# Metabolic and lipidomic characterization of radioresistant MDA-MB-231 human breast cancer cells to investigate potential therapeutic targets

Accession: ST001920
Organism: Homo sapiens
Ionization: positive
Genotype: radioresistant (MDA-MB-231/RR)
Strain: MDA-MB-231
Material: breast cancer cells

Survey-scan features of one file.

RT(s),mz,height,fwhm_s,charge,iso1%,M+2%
56,623.1,1.9e4,12,-,-,-
56,769.4,1.8e4,4,-,-,-
56,550.9,1.8e4,1,-,-,-
56,610.0,2.6e4,8,-,-,-
56,797.2,2.1e4,3,-,-,-
56,725.4,2.1e4,2,-,-,-
56,810.9,2.1e4,2,-,-,-
56,565.0,1.8e4,9,-,-,-
56,585.1,3.6e4,6,-,-,-
56,782.5,3.0e4,2,-,-,-
56,833.0,2.9e4,5,-,-,-
56,592.7,2.8e4,8,-,-,-
56,480.6,1.9e4,8,-,-,-
56,1039.4,1.9e4,4,1,80,-
56,770.3,1.8e4,4,-,-,-
56,808.6,3.0e4,6,-,-,-
56,768.7,2.6e4,1,-,-,-
56,747.5,2.4e4,8,-,-,-
56,642.1,2.2e4,5,-,-,-
56,812.8,2.0e4,3,1,67,-
56,585.0,3.3e4,7,-,-,-
56,632.9,2.0e4,1,-,-,-
56,758.0,2.9e4,3,-,-,-
56,791.2,1.8e4,5,-,-,-
56,609.8,2.9e4,8,-,-,-
56,508.7,2.8e4,4,-,-,-
56,719.7,2.7e4,8,-,-,-
56,814.8,2.5e4,8,-,-,-
56,687.0,2.2e4,10,-,-,-
56,745.5,2.1e4,2,-,-,-
56,1056.4,2.0e4,5,-,-,-
56,1046.6,1.9e4,1,-,-,-
56,815.1,2.9e4,11,-,-,-
56,799.7,2.8e4,6,-,-,-
56,1039.6,2.3e4,7,-,-,-
56,777.1,1.9e4,5,-,-,-
56,522.4,1.9e4,7,-,-,-
56,1039.8,1.9e4,2,-,-,-
57,759.5,3.7e4,8,-,-,-
57,790.4,2.8e4,4,-,-,-
